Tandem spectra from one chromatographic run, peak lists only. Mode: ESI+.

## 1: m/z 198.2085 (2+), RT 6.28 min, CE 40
# vs (70-100%)
58.065
# m (10-30%)
140.143 / 256.274
# w (0-10%)
55.055 / 84.081 / 98.096 / 125.002 / 141.147 / 143.154 / 174.985

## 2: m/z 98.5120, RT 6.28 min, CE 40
# vs (70-100%)
87.004
# s (30-70%)
56.965
# m (10-30%)
72.937 / 79.018 / 88.023 / 90.948 / 96.009
# w (0-10%)
71.049 / 77.999 / 97.009

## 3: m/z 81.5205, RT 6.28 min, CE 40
# vs (70-100%)
56.965
# m (10-30%)
71.029
# w (0-10%)
60.958 / 74.975 / 79.018

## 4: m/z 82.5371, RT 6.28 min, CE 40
# vs (70-100%)
56.965 / 71.029
# s (30-70%)
80.034
# w (0-10%)
56.050 / 58.998 / 60.022

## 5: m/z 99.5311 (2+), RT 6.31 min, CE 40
# vs (70-100%)
56.965
# s (30-70%)
67.510 / 76.515 / 87.004
# m (10-30%)
79.018 / 85.521 / 88.023 / 113.963 / 131.974
# w (0-10%)
58.505

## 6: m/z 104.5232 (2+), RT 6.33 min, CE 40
# vs (70-100%)
60.958
# s (30-70%)
56.965 / 69.506 / 78.512 / 90.020
# m (10-30%)
58.066 / 76.515 / 81.014 / 84.959
# w (0-10%)
87.517

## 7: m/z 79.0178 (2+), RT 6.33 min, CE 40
# vs (70-100%)
56.965
# s (30-70%)
67.510 / 76.515
# w (0-10%)
58.505 / 74.976 / 85.520

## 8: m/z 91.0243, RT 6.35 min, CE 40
# vs (70-100%)
56.965
# w (0-10%)
79.018 / 88.023

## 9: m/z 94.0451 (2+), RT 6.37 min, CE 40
# vs (70-100%)
71.029
# s (30-70%)
80.034
# m (10-30%)
59.521 / 68.526 / 71.530
# w (0-10%)
50.516 / 72.028 / 80.535 / 100.024 / 118.035

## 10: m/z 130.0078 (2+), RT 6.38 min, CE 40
# vs (70-100%)
87.004 / 97.008
# s (30-70%)
96.009
# m (10-30%)
88.953 / 113.964 / 120.023 / 125.961 / 131.974 / 172.952 / 190.962

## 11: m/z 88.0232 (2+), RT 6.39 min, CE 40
# vs (70-100%)
56.965
# s (30-70%)
67.510 / 76.515
# m (10-30%)
70.065 / 85.520 / 88.023
# w (0-10%)
58.505 / 60.045 / 77.013 / 79.018

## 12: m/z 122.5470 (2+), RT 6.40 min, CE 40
# vs (70-100%)
56.965 / 79.018 / 88.023
# s (30-70%)
67.510 / 76.515
# w (0-10%)
58.505 / 70.013 / 79.520 / 85.520 / 97.029

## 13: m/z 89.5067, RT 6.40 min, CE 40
# vs (70-100%)
56.965
# w (0-10%)
74.975 / 79.018 / 87.004

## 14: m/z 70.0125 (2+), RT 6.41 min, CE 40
# vs (70-100%)
56.965 / 76.515
# s (30-70%)
67.510
# w (0-10%)
62.326 / 68.423 / 82.902 / 127.114

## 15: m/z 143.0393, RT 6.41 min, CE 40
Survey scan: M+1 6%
# vs (70-100%)
84.960
# m (10-30%)
56.965 / 97.008 / 102.970 / 120.023 / 120.981
# w (0-10%)
56.942 / 78.997 / 88.023 / 113.963

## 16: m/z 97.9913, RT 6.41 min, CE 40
# vs (70-100%)
87.004
# m (10-30%)
56.965 / 72.937 / 90.948 / 96.009
# w (0-10%)
55.935 / 77.998 / 86.006

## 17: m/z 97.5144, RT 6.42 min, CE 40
# vs (70-100%)
87.004
# m (10-30%)
56.965 / 72.937 / 86.007 / 90.948 / 96.009
# w (0-10%)
55.935 / 77.998 / 95.011

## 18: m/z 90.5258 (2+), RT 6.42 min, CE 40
# vs (70-100%)
56.965
# s (30-70%)
67.510 / 76.515
# m (10-30%)
85.520 / 88.023
# w (0-10%)
58.505 / 79.018

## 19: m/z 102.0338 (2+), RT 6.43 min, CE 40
# vs (70-100%)
56.965
# s (30-70%)
67.510 / 76.515 / 88.023
# m (10-30%)
58.505 / 79.018
# w (0-10%)
59.061 / 70.013 / 85.521 / 97.028

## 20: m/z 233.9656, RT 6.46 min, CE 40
# vs (70-100%)
58.065
# s (30-70%)
84.960
# m (10-30%)
51.922 / 68.000

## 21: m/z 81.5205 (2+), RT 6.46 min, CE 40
# vs (70-100%)
56.965
# s (30-70%)
67.510 / 76.515
# m (10-30%)
71.029
# w (0-10%)
58.505 / 59.521 / 60.958 / 68.527 / 74.975 / 85.521

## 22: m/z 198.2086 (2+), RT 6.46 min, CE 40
# vs (70-100%)
58.065
# m (10-30%)
125.002 / 140.143 / 174.985 / 256.274
# w (0-10%)
84.081 / 106.992 / 141.147

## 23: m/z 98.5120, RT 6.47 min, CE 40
# vs (70-100%)
87.004
# s (30-70%)
56.965
# m (10-30%)
72.937 / 79.018 / 88.023 / 90.948 / 96.009
# w (0-10%)
77.999 / 88.004 / 97.010

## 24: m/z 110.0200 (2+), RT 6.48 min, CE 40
# vs (70-100%)
87.004
# m (10-30%)
96.009 / 113.963 / 131.974
# w (0-10%)
56.965 / 76.515 / 77.998 / 79.018 / 87.506 / 88.023

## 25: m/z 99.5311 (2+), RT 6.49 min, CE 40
# vs (70-100%)
56.965
# s (30-70%)
67.510 / 76.515 / 87.004 / 88.023
# m (10-30%)
79.018 / 85.520 / 96.009 / 113.964 / 131.974

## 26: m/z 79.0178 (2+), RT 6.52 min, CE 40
# vs (70-100%)
56.965
# s (30-70%)
67.510 / 76.515
# w (0-10%)
58.505 / 74.975 / 85.521 / 88.023

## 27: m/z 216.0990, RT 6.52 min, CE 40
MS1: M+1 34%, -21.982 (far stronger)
# vs (70-100%)
157.026
# m (10-30%)
52.190 / 69.633 / 85.508 / 96.406 / 100.328 / 102.220 / 125.331 / 143.563 / 151.938

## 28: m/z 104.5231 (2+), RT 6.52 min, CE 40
# vs (70-100%)
60.958
# s (30-70%)
69.506 / 78.512 / 90.020
# m (10-30%)
56.965 / 58.065 / 67.510 / 76.515 / 81.014 / 84.960

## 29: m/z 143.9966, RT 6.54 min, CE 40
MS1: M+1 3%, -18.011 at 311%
# vs (70-100%)
84.960
# m (10-30%)
56.965 / 97.008 / 102.970 / 120.023 / 120.981 / 122.019
# w (0-10%)
78.997 / 138.991

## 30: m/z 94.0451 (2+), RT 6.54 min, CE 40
# vs (70-100%)
71.029
# s (30-70%)
80.034
# m (10-30%)
59.521 / 68.527 / 71.530
# w (0-10%)
50.516 / 72.028 / 80.535 / 82.537 / 100.025

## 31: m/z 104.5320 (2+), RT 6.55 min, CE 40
# vs (70-100%)
60.958
# s (30-70%)
56.965 / 69.506 / 78.512 / 90.020
# m (10-30%)
58.066 / 60.501 / 81.014 / 84.960 / 91.010

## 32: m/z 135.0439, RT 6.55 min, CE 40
# vs (70-100%)
59.049
# m (10-30%)
56.965 / 97.102

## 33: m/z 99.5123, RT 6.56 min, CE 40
# vs (70-100%)
56.965
# s (30-70%)
87.004
# m (10-30%)
79.018 / 88.023
# w (0-10%)
72.937 / 77.013 / 86.018 / 90.948 / 96.009 / 97.009

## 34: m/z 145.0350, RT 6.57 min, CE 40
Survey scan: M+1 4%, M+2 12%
# vs (70-100%)
122.019
# s (30-70%)
84.960 / 97.008
# m (10-30%)
102.970
# w (0-10%)
56.965 / 62.929 / 78.997 / 99.003 / 120.981 / 121.966

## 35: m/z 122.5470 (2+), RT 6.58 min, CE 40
# vs (70-100%)
56.965 / 79.018 / 88.023
# s (30-70%)
67.510 / 76.515
# w (0-10%)
58.505 / 70.013 / 85.521 / 88.525 / 97.029

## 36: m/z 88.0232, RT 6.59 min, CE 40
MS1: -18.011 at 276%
# vs (70-100%)
56.965
# m (10-30%)
70.065
# w (0-10%)
60.045 / 74.975 / 77.013 / 79.018 / 86.007 / 86.018 / 88.023

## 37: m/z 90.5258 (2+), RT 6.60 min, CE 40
# vs (70-100%)
56.965
# s (30-70%)
67.510 / 76.515
# m (10-30%)
88.023
# w (0-10%)
58.505 / 79.018 / 85.521

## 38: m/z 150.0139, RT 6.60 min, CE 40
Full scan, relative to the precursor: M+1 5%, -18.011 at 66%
# vs (70-100%)
122.019
# s (30-70%)
99.003 / 150.014
# m (10-30%)
71.929 / 97.008 / 105.003 / 125.961
# w (0-10%)
68.952 / 78.997 / 132.004

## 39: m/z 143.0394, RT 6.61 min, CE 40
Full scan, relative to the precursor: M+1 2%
# vs (70-100%)
84.960
# m (10-30%)
56.965 / 97.008 / 102.970 / 120.023 / 120.981
# w (0-10%)
78.997 / 79.018 / 88.023 / 138.991

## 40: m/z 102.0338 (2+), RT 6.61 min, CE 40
# vs (70-100%)
56.965
# s (30-70%)
67.510 / 76.515 / 88.023
# m (10-30%)
79.018
# w (0-10%)
58.505 / 70.012 / 85.521 / 97.028

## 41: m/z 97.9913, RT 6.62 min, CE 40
# vs (70-100%)
87.004
# m (10-30%)
56.965 / 72.937 / 90.948 / 96.009
# w (0-10%)
55.935 / 77.999 / 86.007

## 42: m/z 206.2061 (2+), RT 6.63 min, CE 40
# vs (70-100%)
58.065 / 74.060
# m (10-30%)
100.076 / 140.143
# w (0-10%)
98.097 / 201.079 / 218.340 / 262.893 / 298.078 / 379.404

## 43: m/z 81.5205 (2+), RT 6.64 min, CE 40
# vs (70-100%)
56.965
# s (30-70%)
67.510 / 76.515
# m (10-30%)
71.029 / 85.520
# w (0-10%)
58.505 / 59.521 / 68.526

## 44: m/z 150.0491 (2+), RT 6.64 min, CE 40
# vs (70-100%)
122.019
# s (30-70%)
99.003
# m (10-30%)
97.008 / 128.020
# w (0-10%)
56.965 / 86.993 / 100.024 / 105.003 / 118.035 / 138.541

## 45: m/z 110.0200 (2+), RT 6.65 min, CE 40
# vs (70-100%)
87.004
# m (10-30%)
96.009 / 113.963 / 131.974
# w (0-10%)
56.965 / 72.937 / 76.515 / 87.505 / 88.023 / 97.010

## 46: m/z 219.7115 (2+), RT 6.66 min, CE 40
# vs (70-100%)
58.065
# m (10-30%)
90.055 / 140.143 / 256.273
# w (0-10%)
141.146 / 172.952 / 190.962 / 198.209 / 202.108 / 299.281

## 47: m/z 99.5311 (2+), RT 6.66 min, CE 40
# vs (70-100%)
56.965
# s (30-70%)
67.510 / 76.515 / 87.004
# m (10-30%)
79.018 / 85.521 / 88.023 / 96.009 / 113.964
# w (0-10%)
77.013

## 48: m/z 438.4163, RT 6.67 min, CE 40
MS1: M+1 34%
# vs (70-100%)
58.065
# s (30-70%)
438.415
# m (10-30%)
140.143
# w (0-10%)
395.410

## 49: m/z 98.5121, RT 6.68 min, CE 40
# vs (70-100%)
87.004
# s (30-70%)
56.965
# m (10-30%)
72.937 / 79.018 / 88.023 / 90.948 / 96.010
# w (0-10%)
71.049

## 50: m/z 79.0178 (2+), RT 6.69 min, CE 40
# vs (70-100%)
56.965
# s (30-70%)
67.510 / 76.515
# w (0-10%)
58.505 / 74.975 / 79.018 / 85.521 / 88.023

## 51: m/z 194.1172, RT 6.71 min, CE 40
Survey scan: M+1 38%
# vs (70-100%)
135.044
# s (30-70%)
194.117
# m (10-30%)
58.066 / 107.049
# w (0-10%)
59.073 / 82.933

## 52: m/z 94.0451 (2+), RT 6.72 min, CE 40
# vs (70-100%)
71.029
# s (30-70%)
80.034
# m (10-30%)
59.521 / 68.527 / 71.530
# w (0-10%)
62.024 / 72.028 / 80.535 / 81.033 / 100.024

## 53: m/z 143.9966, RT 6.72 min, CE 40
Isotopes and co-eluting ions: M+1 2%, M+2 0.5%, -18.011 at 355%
# vs (70-100%)
84.960
# m (10-30%)
56.965 / 97.008 / 102.970 / 120.023 / 120.981 / 122.019
# w (0-10%)
78.997 / 79.018 / 88.023

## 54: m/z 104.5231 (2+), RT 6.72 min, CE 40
# vs (70-100%)
60.958
# s (30-70%)
69.506 / 78.512
# m (10-30%)
56.965 / 58.065 / 76.515 / 81.014 / 90.020
# w (0-10%)
60.501 / 87.517

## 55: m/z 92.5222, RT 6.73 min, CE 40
# vs (70-100%)
60.958
# m (10-30%)
56.965 / 58.961 / 90.020
# w (0-10%)
59.961 / 65.980 / 71.029 / 74.060 / 81.014

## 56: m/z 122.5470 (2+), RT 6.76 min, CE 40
# vs (70-100%)
56.965 / 79.018 / 88.023
# s (30-70%)
67.510 / 76.515
# w (0-10%)
58.505 / 70.013 / 85.521 / 88.525 / 97.029

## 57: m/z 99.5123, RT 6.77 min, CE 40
# vs (70-100%)
56.965
# s (30-70%)
87.004 / 88.023
# m (10-30%)
79.018
# w (0-10%)
63.914 / 72.937 / 77.013 / 90.948 / 96.009 / 97.010

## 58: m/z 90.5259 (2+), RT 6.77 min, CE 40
# vs (70-100%)
56.965
# s (30-70%)
67.510 / 76.515
# m (10-30%)
58.505
# w (0-10%)
79.018 / 85.521 / 88.023

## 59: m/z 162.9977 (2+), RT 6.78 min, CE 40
# vs (70-100%)
116.966 / 139.982
# s (30-70%)
80.945 / 84.960
# m (10-30%)
102.970 / 140.030
# w (0-10%)
56.965 / 98.956 / 115.970 / 120.980

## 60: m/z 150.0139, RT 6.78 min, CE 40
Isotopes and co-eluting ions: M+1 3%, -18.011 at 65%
# vs (70-100%)
122.019
# s (30-70%)
99.003 / 150.015
# m (10-30%)
97.008 / 105.003 / 125.961
# w (0-10%)
71.929 / 100.025 / 107.950 / 118.035

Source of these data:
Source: Canis lupus familiaris
Instrument: Thermo Q Exactive Orbitrap
Material: serum
Sample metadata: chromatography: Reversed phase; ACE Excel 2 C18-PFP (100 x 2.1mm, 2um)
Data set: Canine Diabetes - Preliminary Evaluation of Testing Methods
